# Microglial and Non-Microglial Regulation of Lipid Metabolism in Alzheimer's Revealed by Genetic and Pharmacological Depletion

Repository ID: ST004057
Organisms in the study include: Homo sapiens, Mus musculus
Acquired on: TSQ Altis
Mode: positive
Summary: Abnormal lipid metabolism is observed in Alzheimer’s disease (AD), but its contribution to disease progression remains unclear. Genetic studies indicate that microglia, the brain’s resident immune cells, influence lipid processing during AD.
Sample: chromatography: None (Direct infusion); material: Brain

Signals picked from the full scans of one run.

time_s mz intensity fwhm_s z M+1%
360 983.3 2.1e5 12 - -
360 729.3 3.4e5 20 - -
360 713.4 3.4e5 19 - -
360 897.7 3.3e5 16 - -
360 633.1 3.2e5 36 - -
360 714.3 3.1e5 14 - -
360 910.8 3.1e5 12 - -
360 659.7 3.0e5 22 - -
360 978.4 3.0e5 21 - -
360 879.8 2.8e5 22 - -
360 954.3 2.7e5 25 - -
360 720.2 2.6e5 9 - -
360 973.1 2.4e5 12 - -
360 829.9 2.3e5 12 - -
360 975.5 2.3e5 7 - -
360 743.9 2.0e5 6 - -
361 893.8 3.0e5 9 - -
361 728.2 2.9e5 10 - -
361 640.7 2.8e5 11 - -
361 949.8 2.7e5 19 - -
361 952.3 2.4e5 10 - -
361 875.0 2.2e5 31 - -
361 646.0 2.2e5 7 - -
362 970.8 2.8e5 29 - -
362 856.0 2.7e5 8 - -
363 634.4 3.4e5 17 - -
363 732.0 3.3e5 5 - -
363 874.6 3.3e5 58 - -
363 616.3 3.2e5 26 - -
363 906.4 3.1e5 61 - -
363 651.9 3.0e5 13 - -
363 922.1 3.0e5 14 1 85
363 623.9 3.0e5 8 - -
363 612.7 2.8e5 26 - -
363 601.6 2.7e5 10 - -
363 980.0 2.7e5 28 - -
363 871.0 2.6e5 15 - -
363 986.1 2.6e5 30 - -
363 824.2 2.6e5 15 - -
363 999.0 1.8e5 6 - -
364 890.6 3.3e5 6 - -
364 721.6 3.3e5 5 - -
364 883.4 2.8e5 34 - -
364 881.0 2.6e5 11 - -
364 935.0 2.6e5 14 1 90
364 964.0 1.9e5 6 - -
364 929.1 1.8e5 8 - -
364 863.7 3.3e5 10 - -
364 868.3 3.1e5 27 - -
364 912.6 3.1e5 18 - -
364 660.6 2.8e5 27 - -
364 620.5 2.8e5 25 - -
364 908.0 2.4e5 13 - -
365 718.6 3.4e5 43 - -
365 899.4 3.3e5 25 - -
365 875.4 2.9e5 51 - -
365 644.8 2.7e5 15 - -
365 952.1 2.6e5 7 - -
365 987.4 2.5e5 38 - -
365 960.3 2.4e5 9 - -
365 900.9 2.3e5 19 - -
365 955.2 2.3e5 15 - -
366 635.9 3.4e5 18 - -
366 932.7 3.0e5 7 - -
366 626.0 3.0e5 33 - -
366 905.9 2.4e5 6 - -
366 720.3 2.1e5 4 - -
367 826.2 3.1e5 15 - -
367 888.4 2.6e5 21 - -
367 994.4 2.5e5 20 - -
367 968.4 2.2e5 16 - -
367 851.9 2.1e5 6 - -
368 633.4 3.4e5 14 - -
368 613.5 3.1e5 13 - -
368 716.5 3.1e5 22 - -
368 865.9 2.7e5 18 - -
368 936.4 2.6e5 21 - -
368 726.9 2.2e5 3 - -
368 706.5 3.3e5 12 - -
368 858.7 2.9e5 18 - -
368 966.3 2.5e5 9 - -
368 933.9 2.3e5 14 - -
368 941.1 2.2e5 8 - -
368 950.2 1.8e5 3 - -
369 625.2 3.3e5 31 - -
369 890.8 3.2e5 18 - -
369 690.4 2.9e5 50 - -
369 623.5 2.9e5 20 - -
369 968.1 2.7e5 8 - -
369 972.3 2.6e5 21 - -
369 861.1 2.5e5 18 1 88
370 634.1 3.4e5 9 - -
370 869.7 3.4e5 16 - -
370 713.5 3.0e5 10 - -
370 644.1 3.0e5 39 - -
370 893.4 3.0e5 38 - -
370 607.7 2.9e5 22 - -
370 714.9 2.8e5 6 - -
370 914.6 2.7e5 13 - -
370 989.9 2.6e5 18 1 94
370 878.9 2.5e5 18 - -
370 939.3 2.5e5 24 - -
371 910.4 3.0e5 34 - -
371 957.5 3.0e5 37 - -
372 648.3 3.4e5 50 - -
372 915.9 3.3e5 18 - -
372 874.2 2.6e5 13 - -
372 983.5 2.4e5 33 1 98
372 882.9 2.2e5 10 - -
372 715.6 3.1e5 42 - -
372 906.1 2.7e5 10 - -
372 992.1 2.4e5 10 - -
372 624.0 2.1e5 10 - -
373 804.9 3.4e5 11 - -
373 729.6 3.4e5 13 - -
373 733.6 3.0e5 6 - -
373 657.9 2.6e5 6 - -
373 661.5 2.5e5 4 - -
373 972.5 2.1e5 13 - -
373 976.0 2.0e5 15 - -
374 859.6 3.4e5 6 - -
374 691.6 3.0e5 16 - -
374 648.8 3.0e5 20 - -
374 714.4 2.8e5 6 - -
374 715.3 2.8e5 6 - -
374 888.5 2.5e5 6 - -
374 639.9 2.4e5 11 - -
374 924.6 2.4e5 34 - -
374 826.9 2.3e5 4 - -
374 923.5 2.3e5 10 - -
374 897.7 2.1e5 4 - -
375 871.5 3.4e5 21 - -
375 718.0 3.2e5 11 - -
375 933.2 2.8e5 26 - -
375 881.4 2.7e5 25 - -
375 994.3 2.7e5 10 - -
375 988.4 2.6e5 63 - -
375 943.2 2.5e5 15 - -
375 993.0 2.4e5 59 - -
376 684.4 3.5e5 38 - -
376 857.8 2.9e5 8 - -
376 876.3 2.8e5 20 - -
376 712.8 2.6e5 7 - -
376 996.2 2.3e5 14 - -
376 950.3 2.3e5 10 - -
376 985.3 2.2e5 12 - -
376 645.3 3.4e5 26 - -
376 662.4 3.3e5 27 - -
376 940.8 3.3e5 14 - -
376 653.6 3.2e5 10 - -
376 686.6 3.0e5 25 - -
376 927.9 3.0e5 30 - -
376 935.5 2.9e5 45 - -
377 867.5 3.2e5 28 - -
377 969.3 3.1e5 11 - -
377 705.6 2.7e5 16 - -
377 885.0 2.7e5 28 - -
377 922.3 2.7e5 14 - -
377 988.9 2.6e5 18 - -
377 938.2 2.5e5 8 - -
377 968.8 2.4e5 9 - -
377 716.2 2.0e5 4 - -
378 877.2 3.5e5 14 1 68
378 726.0 3.4e5 9 - -
378 932.5 3.3e5 15 - -
378 961.4 2.8e5 10 - -
378 910.0 2.8e5 13 - -
378 709.1 2.8e5 10 - -
378 953.9 2.6e5 18 - -
378 900.9 2.5e5 9 - -
378 956.1 2.0e5 8 - -
379 704.2 3.3e5 7 - -
379 901.9 3.2e5 4 - -
379 661.2 3.0e5 6 - -
379 894.0 2.8e5 9 - -
379 706.1 2.8e5 14 - -
380 717.5 3.2e5 12 - -
380 665.5 3.1e5 34 - -
380 873.8 2.9e5 18 - -
380 621.6 2.7e5 30 - -
380 928.1 2.4e5 7 - -
380 998.0 2.3e5 6 - -
380 836.0 1.9e5 5 - -
380 827.2 2.8e5 7 - -
380 940.4 2.7e5 19 - -
380 989.5 2.5e5 11 - -
380 978.7 2.2e5 19 - -
380 917.9 1.5e5 9 - -
381 966.3 3.4e5 5 - -
381 912.8 3.3e5 26 - -
381 828.1 3.2e5 12 - -
381 633.7 3.1e5 3 - -
381 719.9 3.1e5 23 - -
381 779.8 3.0e5 6 - -
381 911.5 2.9e5 38 - -
381 975.0 2.7e5 26 - -
382 602.5 3.3e5 14 - -
382 640.6 3.2e5 26 - -
382 626.3 2.9e5 34 - -
382 895.6 2.8e5 12 - -
